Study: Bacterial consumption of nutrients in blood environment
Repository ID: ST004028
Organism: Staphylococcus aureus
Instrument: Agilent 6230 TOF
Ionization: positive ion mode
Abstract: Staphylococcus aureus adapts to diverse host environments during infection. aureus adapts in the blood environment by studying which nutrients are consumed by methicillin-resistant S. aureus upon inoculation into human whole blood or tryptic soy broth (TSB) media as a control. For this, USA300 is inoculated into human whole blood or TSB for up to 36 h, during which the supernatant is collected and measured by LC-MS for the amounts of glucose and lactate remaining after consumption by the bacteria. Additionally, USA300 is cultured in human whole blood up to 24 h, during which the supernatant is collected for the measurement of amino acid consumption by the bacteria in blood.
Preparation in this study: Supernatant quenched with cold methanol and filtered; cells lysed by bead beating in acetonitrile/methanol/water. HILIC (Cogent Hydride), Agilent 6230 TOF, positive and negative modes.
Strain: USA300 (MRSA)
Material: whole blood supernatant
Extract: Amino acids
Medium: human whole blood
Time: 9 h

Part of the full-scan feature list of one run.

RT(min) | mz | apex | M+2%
5.48 | 112.087 | 1.5e4 | -
5.48 | 152.124 | 1.3e4 | -
5.48 | 209.159 | 7.8e3 | -
5.50 | 55.029 | 3.0e4 | -
5.50 | 540.319 | 1.3e4 | -
5.50 | 137.107 | 1.2e4 | -
5.50 | 736.543 | 9.5e3 | -
5.50 | 526.430 | 9.3e3 | -
5.52 | 135.120 | 1.0e4 | -
5.52 | 475.328 | 8.2e3 | -
5.52 | 135.091 | 7.9e3 | -
5.57 | 138.041 | 2.2e4 | -
5.57 | 80.049 | 1.5e4 | -
5.57 | 128.108 | 1.4e4 | -
5.58 | 87.092 | 3.1e4 | -
5.58 | 791.531 | 9.9e3 | -
5.58 | 502.340 | 8.6e3 | -
5.62 | 861.533 | 8.8e3 | -
5.65 | 793.546 | 1.9e4 | -
5.65 | 818.313 | 6.7e3 | -
5.67 | 750.314 | 1.6e4 | -
5.68 | 682.330 | 2.5e4 | 11
5.68 | 568.340 | 1.8e4 | -
5.68 | 634.312 | 1.6e4 | -
5.68 | 703.870 | 6.8e3 | -
5.73 | 322.191 | 6.9e3 | -
5.73 | 499.909 | 6.9e3 | -
5.75 | 335.969 | 2.6e4 | -
5.75 | 108.080 | 1.5e4 | -
5.75 | 284.996 | 1.5e4 | -
5.75 | 748.301 | 7.4e3 | -
5.77 | 1178.771 | 2.1e4 | -
5.77 | 258.036 | 2.0e4 | -
5.77 | 680.314 | 1.4e4 | -
5.77 | 872.833 | 7.5e3 | -
5.78 | 612.327 | 3.9e4 | -
5.80 | 906.825 | 3.5e4 | -
5.80 | 267.981 | 3.0e4 | -
5.80 | 1042.798 | 2.8e4 | -
5.80 | 352.984 | 1.2e4 | -
5.80 | 940.819 | 8.0e3 | -
5.82 | 241.021 | 2.3e4 | -
5.82 | 532.350 | 1.3e4 | -
5.87 | 678.301 | 2.1e4 | -
5.88 | 1110.785 | 2.5e4 | -
5.88 | 746.289 | 1.1e4 | -
5.88 | 431.922 | 6.7e3 | -
5.90 | 502.335 | 9.8e3 | -
5.90 | 926.245 | 9.1e3 | -
5.92 | 722.286 | 3.7e4 | 9
5.92 | 106.109 | 2.5e4 | -
5.92 | 590.325 | 7.2e3 | -
5.93 | 790.273 | 1.9e4 | -
5.93 | 207.209 | 1.7e4 | -
5.93 | 858.259 | 1.3e4 | -
5.95 | 534.302 | 8.6e3 | -
6.03 | 458.383 | 7.7e3 | -
6.05 | 682.330 | 2.5e4 | -
6.07 | 568.339 | 1.8e4 | -
6.07 | 750.313 | 1.6e4 | -
6.07 | 363.934 | 7.0e3 | -
6.08 | 634.313 | 1.4e4 | -
6.08 | 1008.804 | 7.1e3 | -
6.10 | 322.186 | 7.0e3 | -
6.12 | 504.317 | 7.6e3 | -
6.13 | 217.009 | 3.4e4 | -
6.15 | 680.315 | 1.6e4 | -
6.15 | 522.357 | 1.4e4 | -
6.17 | 530.357 | 8.9e3 | -
6.18 | 129.067 | 7.6e3 | -
6.18 | 748.302 | 7.4e3 | -
6.22 | 116.071 | 2.0e4 | -
6.22 | 532.356 | 1.4e4 | -
6.25 | 490.289 | 1.5e4 | -
6.25 | 227.958 | 8.9e3 | -
6.25 | 558.290 | 6.9e3 | -
6.27 | 678.301 | 2.5e4 | -
6.27 | 746.289 | 1.1e4 | -
6.28 | 530.345 | 7.7e3 | -
6.32 | 207.209 | 1.8e4 | -
6.33 | 994.232 | 6.8e3 | -
6.35 | 858.259 | 1.5e4 | -
6.35 | 926.245 | 9.9e3 | -
6.35 | 534.302 | 9.5e3 | -
6.37 | 790.274 | 2.2e4 | -
6.37 | 90.055 | 6.9e3 | -
6.47 | 194.110 | 1.1e4 | -
6.50 | 516.301 | 1.7e4 | -
6.52 | 147.074 | 1.7e4 | -
6.52 | 532.388 | 8.1e3 | -
6.53 | 174.035 | 1.4e4 | -
6.53 | 744.853 | 7.4e3 | -
6.55 | 83.060 | 2.4e4 | -
6.57 | 540.892 | 1.1e4 | -
6.57 | 575.416 | 1.1e4 | -
6.57 | 501.378 | 6.9e3 | -
6.58 | 974.812 | 3.2e4 | -
6.58 | 413.321 | 9.7e3 | -
6.58 | 517.370 | 7.9e3 | -
6.60 | 1076.792 | 6.9e3 | -
6.62 | 530.360 | 8.3e3 | -
6.62 | 458.381 | 7.5e3 | -
6.62 | 488.366 | 7.4e3 | -
6.62 | 408.314 | 7.3e3 | -
6.63 | 355.285 | 2.2e4 | -
6.63 | 608.879 | 1.2e4 | -
6.63 | 517.256 | 7.6e3 | -
6.65 | 837.468 | 3.0e4 | -
6.65 | 498.222 | 2.4e4 | -
6.65 | 430.241 | 2.0e4 | -
6.65 | 532.216 | 1.3e4 | -
6.65 | 385.295 | 1.3e4 | -
6.65 | 396.242 | 1.1e4 | -
6.65 | 566.210 | 8.7e3 | -
6.65 | 362.246 | 6.8e3 | -
6.67 | 400.315 | 1.1e4 | -
6.67 | 464.231 | 8.9e3 | -
6.68 | 164.090 | 3.0e4 | -
6.70 | 154.060 | 2.0e4 | -
6.70 | 141.088 | 1.1e4 | -
6.70 | 839.843 | 7.5e3 | -
6.70 | 385.161 | 7.5e3 | -
6.70 | 143.155 | 6.9e3 | -
6.70 | 556.865 | 6.8e3 | -
6.72 | 181.107 | 1.9e4 | -
6.72 | 490.291 | 1.7e4 | -
6.72 | 341.268 | 8.0e3 | -
6.75 | 907.830 | 6.9e3 | -
6.77 | 169.087 | 1.4e4 | -
6.77 | 295.155 | 7.7e3 | -
6.77 | 273.165 | 7.1e3 | -
6.78 | 559.520 | 2.2e4 | -
6.78 | 444.340 | 9.2e3 | -
6.80 | 406.333 | 1.0e4 | -
6.80 | 305.164 | 1.0e4 | -
6.80 | 457.351 | 9.3e3 | -
6.80 | 165.108 | 7.6e3 | -
6.82 | 619.439 | 9.7e3 | -
6.82 | 490.219 | 7.7e3 | -
6.83 | 261.136 | 1.5e4 | -
6.83 | 413.314 | 8.5e3 | -
6.83 | 349.188 | 7.4e3 | -
6.85 | 217.110 | 1.9e4 | -
6.85 | 270.195 | 1.0e4 | -
6.85 | 948.812 | 8.1e3 | -
6.85 | 880.825 | 7.1e3 | -
6.87 | 504.345 | 1.4e4 | -
6.87 | 133.007 | 1.2e4 | -
6.87 | 1084.785 | 7.1e3 | -
6.88 | 429.318 | 1.4e4 | -
6.88 | 215.130 | 9.3e3 | -
6.88 | 1016.798 | 7.1e3 | -
6.90 | 204.126 | 1.0e4 | -
6.92 | 207.064 | 3.9e4 | -
6.92 | 538.384 | 8.6e3 | -
6.97 | 152.023 | 1.4e4 | -
6.97 | 1126.759 | 8.5e3 | -
6.98 | 165.107 | 7.5e3 | -
7.00 | 269.107 | 1.1e4 | -
7.02 | 1194.746 | 8.2e3 | -
7.05 | 837.468 | 3.1e4 | 15
7.05 | 541.249 | 7.6e3 | -
7.05 | 566.211 | 7.3e3 | -
7.05 | 679.493 | 7.0e3 | -
7.07 | 905.456 | 8.9e3 | -
7.12 | 922.799 | 1.2e4 | -
7.12 | 990.786 | 1.1e4 | -
7.12 | 1058.772 | 9.3e3 | -
7.13 | 116.105 | 1.4e4 | -
7.15 | 116.071 | 3.5e4 | -
7.22 | 854.813 | 1.5e4 | -
7.23 | 786.826 | 1.4e4 | -
7.25 | 399.249 | 8.6e3 | -
7.25 | 587.280 | 6.9e3 | -
7.28 | 191.052 | 1.5e4 | -
7.32 | 269.106 | 1.2e4 | -
7.32 | 541.255 | 6.7e3 | -
7.33 | 582.866 | 2.0e4 | -
7.33 | 305.164 | 8.5e3 | -
7.35 | 624.852 | 7.2e3 | -
7.38 | 718.839 | 1.7e4 | -
7.42 | 514.879 | 2.3e4 | -
7.43 | 650.853 | 1.6e4 | -
7.43 | 147.077 | 1.2e4 | -
7.45 | 1006.760 | 8.1e3 | -
7.45 | 293.176 | 7.4e3 | -
7.47 | 129.068 | 1.7e4 | -
7.50 | 446.893 | 2.7e4 | -
7.52 | 870.787 | 9.8e3 | -
7.53 | 1074.745 | 7.0e3 | -
7.57 | 471.111 | 3.2e4 | -
7.58 | 265.174 | 9.0e3 | -
7.60 | 520.345 | 7.6e3 | -
7.62 | 938.773 | 8.8e3 | -
7.62 | 365.171 | 7.8e3 | -
7.62 | 289.159 | 7.0e3 | -
7.63 | 378.905 | 3.3e4 | -
7.63 | 802.800 | 1.1e4 | -
7.65 | 322.190 | 6.8e3 | -
7.68 | 202.186 | 1.2e4 | -
7.70 | 598.841 | 1.3e4 | -
7.70 | 666.827 | 1.1e4 | -
7.70 | 734.813 | 1.1e4 | -
7.70 | 83.056 | 7.1e3 | -
7.73 | 200.068 | 8.4e3 | -
7.75 | 310.918 | 3.9e4 | -
7.82 | 485.273 | 8.8e3 | -
7.82 | 182.135 | 6.7e3 | -
7.82 | 413.308 | 6.6e3 | -
7.87 | 886.760 | 7.1e3 | -
7.87 | 322.186 | 6.8e3 | -
7.88 | 244.929 | 7.2e3 | -
7.90 | 215.969 | 1.4e4 | -
7.92 | 391.085 | 7.0e3 | -
7.93 | 530.854 | 1.4e4 | -
7.95 | 176.015 | 3.3e4 | -
7.95 | 217.114 | 1.4e4 | -
7.98 | 265.174 | 1.1e4 | -
8.00 | 200.071 | 1.2e4 | -
8.03 | 293.173 | 6.7e3 | -
8.07 | 166.084 | 7.6e3 | -
8.08 | 147.078 | 1.4e4 | -
8.10 | 230.154 | 7.9e3 | -
8.12 | 157.051 | 1.0e4 | -
8.15 | 165.103 | 7.5e3 | -
8.18 | 114.034 | 1.3e4 | -
8.20 | 204.128 | 1.5e4 | -
8.20 | 58.067 | 7.1e3 | -
8.25 | 98.058 | 1.9e4 | -
8.27 | 111.044 | 1.3e4 | -
8.28 | 166.091 | 7.5e3 | -
8.32 | 825.219 | 1.0e4 | -
8.38 | 182.141 | 1.3e4 | -
8.38 | 682.801 | 6.9e3 | -
8.38 | 517.361 | 6.9e3 | -
8.40 | 322.192 | 7.0e3 | -
8.42 | 701.414 | 9.2e3 | -
8.42 | 232.984 | 7.5e3 | -
8.43 | 575.496 | 2.6e4 | -
8.43 | 394.880 | 1.9e4 | -
8.43 | 818.774 | 6.9e3 | -
8.45 | 217.111 | 1.5e4 | -
8.45 | 273.167 | 7.9e3 | -
8.45 | 277.112 | 7.7e3 | -
8.47 | 447.146 | 2.1e4 | -
8.47 | 555.374 | 1.5e4 | -
8.47 | 327.133 | 6.8e3 | -
8.48 | 124.073 | 2.8e4 | -
8.48 | 405.115 | 1.8e4 | -
8.50 | 750.787 | 8.2e3 | -
8.52 | 108.952 | 1.3e4 | -
8.52 | 125.061 | 1.2e4 | -
8.52 | 329.232 | 1.1e4 | -
8.52 | 458.380 | 7.1e3 | -
8.52 | 166.095 | 7.0e3 | -
8.53 | 311.137 | 1.0e4 | -
8.57 | 162.114 | 3.1e4 | -
8.57 | 554.378 | 2.6e4 | -
8.57 | 369.245 | 7.5e3 | -
8.58 | 462.867 | 1.8e4 | -
8.60 | 576.499 | 1.1e4 | -
8.60 | 277.112 | 8.7e3 | -
8.60 | 305.165 | 8.2e3 | -
8.62 | 541.252 | 6.9e3 | -
8.62 | 166.098 | 6.7e3 | -
8.63 | 147.082 | 1.4e4 | -
8.63 | 202.185 | 8.6e3 | -
8.63 | 409.194 | 7.2e3 | -
8.65 | 546.828 | 9.3e3 | -
8.67 | 149.980 | 9.5e3 | -
8.67 | 614.815 | 8.8e3 | -
8.68 | 108.047 | 1.6e4 | -
8.70 | 489.324 | 7.1e3 | -
8.73 | 149.981 | 9.2e3 | -
8.75 | 176.106 | 1.3e4 | -
8.75 | 369.253 | 8.4e3 | -
8.75 | 277.117 | 8.3e3 | -
8.75 | 322.188 | 7.6e3 | -
8.78 | 198.108 | 6.9e3 | -
8.80 | 273.166 | 7.6e3 | -
8.82 | 127.075 | 6.7e3 | -
8.83 | 160.041 | 7.7e3 | -
8.85 | 197.119 | 2.8e4 | -
8.85 | 62.062 | 2.7e4 | -
8.87 | 177.140 | 1.3e4 | -
8.87 | 429.309 | 1.2e4 | -
8.87 | 265.172 | 9.4e3 | -
8.87 | 158.045 | 7.4e3 | -
8.88 | 124.080 | 2.7e4 | -
8.88 | 228.156 | 9.0e3 | -
8.88 | 143.121 | 6.9e3 | -
8.92 | 585.285 | 1.1e4 | -
8.92 | 358.986 | 1.0e4 | -
8.92 | 767.158 | 1.0e4 | -
8.92 | 369.248 | 7.2e3 | -
8.93 | 147.102 | 1.0e4 | -
8.93 | 416.052 | 7.8e3 | -
8.93 | 136.117 | 6.7e3 | -
8.95 | 517.315 | 3.5e4 | -
8.95 | 326.893 | 2.2e4 | -
8.95 | 551.313 | 1.4e4 | -
8.95 | 509.326 | 1.2e4 | -
8.95 | 111.051 | 1.1e4 | -
8.95 | 551.808 | 8.3e3 | -
8.95 | 165.107 | 7.0e3 | -
8.97 | 484.821 | 1.6e4 | -
8.97 | 769.155 | 9.7e3 | -
8.97 | 167.097 | 8.3e3 | -
8.97 | 593.299 | 8.2e3 | -
8.97 | 541.251 | 6.9e3 | -
8.98 | 478.842 | 1.3e4 | -
8.98 | 464.340 | 1.2e4 | -
8.98 | 585.292 | 1.0e4 | -
8.98 | 265.168 | 9.2e3 | -
8.98 | 472.324 | 8.9e3 | -
8.98 | 142.119 | 8.3e3 | -
9.00 | 473.109 | 2.2e4 | -
9.00 | 823.220 | 1.1e4 | -
9.00 | 147.105 | 9.5e3 | -
9.00 | 464.854 | 7.7e3 | -
9.00 | 493.315 | 7.6e3 | -
9.02 | 559.294 | 1.5e4 | -
9.02 | 99.093 | 9.5e3 | -
9.02 | 567.293 | 7.7e3 | -
9.03 | 415.049 | 3.4e4 | -
9.03 | 417.046 | 2.3e4 | -
9.03 | 636.427 | 7.1e3 | -
9.07 | 295.213 | 9.3e3 | -
9.07 | 458.385 | 8.5e3 | -
9.07 | 679.442 | 6.8e3 | -
9.08 | 258.906 | 3.4e4 | -
9.08 | 365.174 | 9.5e3 | -
9.08 | 482.281 | 8.5e3 | -
9.10 | 562.804 | 8.5e3 | -
9.10 | 630.789 | 7.2e3 | -
9.12 | 202.189 | 1.8e4 | -
9.12 | 410.856 | 1.5e4 | -
9.12 | 230.166 | 1.2e4 | -
9.12 | 547.368 | 1.2e4 | -
9.13 | 680.480 | 1.1e4 | -
9.13 | 228.159 | 7.5e3 | -
9.17 | 342.871 | 2.1e4 | -
9.17 | 494.818 | 1.3e4 | -
9.17 | 267.120 | 9.9e3 | -
9.17 | 578.779 | 8.7e3 | -
9.17 | 89.066 | 8.5e3 | -
9.18 | 635.417 | 7.8e3 | -
9.21 | 277.116 | 1.3e4 | -
9.21 | 485.277 | 1.2e4 | -
9.23 | 591.394 | 1.0e4 | -
9.23 | 192.919 | 1.0e4 | -
9.23 | 385.288 | 8.4e3 | -
9.23 | 489.323 | 8.1e3 | -
9.23 | 100.012 | 7.3e3 | -
9.23 | 646.763 | 6.7e3 | -
9.25 | 233.088 | 1.8e4 | -
9.26 | 147.100 | 8.0e3 | -
9.26 | 662.736 | 7.9e3 | -
9.28 | 510.792 | 1.2e4 | -
9.28 | 292.131 | 9.2e3 | -
9.28 | 490.233 | 6.8e3 | -
9.28 | 182.067 | 6.7e3 | -
9.30 | 397.249 | 9.6e3 | -
9.31 | 274.872 | 3.9e4 | -
9.31 | 271.179 | 2.4e4 | -
9.31 | 358.834 | 1.8e4 | -
9.31 | 256.167 | 1.8e4 | -
9.31 | 567.278 | 1.6e4 | -
9.31 | 87.051 | 1.5e4 | -
9.31 | 475.324 | 1.5e4 | -
9.31 | 567.776 | 1.2e4 | -
9.31 | 510.783 | 1.1e4 | -
9.31 | 442.796 | 1.1e4 | -
9.31 | 559.288 | 1.1e4 | -
9.31 | 192.908 | 9.6e3 | -
9.31 | 276.871 | 9.1e3 | -
9.33 | 525.304 | 3.9e4 | -
9.33 | 472.333 | 1.7e4 | -
9.33 | 567.286 | 1.7e4 | -
9.33 | 113.005 | 9.7e3 | -
9.33 | 473.339 | 9.3e3 | -
9.33 | 575.271 | 8.2e3 | -
9.33 | 601.271 | 7.9e3 | -
9.35 | 206.883 | 3.7e4 | -
9.35 | 400.124 | 2.9e4 | -
9.35 | 174.935 | 2.1e4 | -
9.35 | 150.124 | 1.6e4 | -
9.35 | 472.323 | 1.5e4 | -
9.35 | 547.362 | 1.2e4 | -
9.35 | 517.308 | 1.2e4 | -
9.35 | 182.135 | 1.1e4 | -
9.35 | 473.327 | 1.0e4 | -
9.35 | 163.948 | 1.0e4 | -
9.35 | 292.119 | 9.7e3 | -
9.35 | 429.300 | 9.2e3 | -
9.35 | 575.265 | 9.1e3 | -
9.35 | 397.242 | 8.6e3 | -
9.35 | 601.263 | 8.4e3 | -
9.35 | 295.207 | 7.2e3 | -
9.36 | 206.895 | 3.7e4 | -
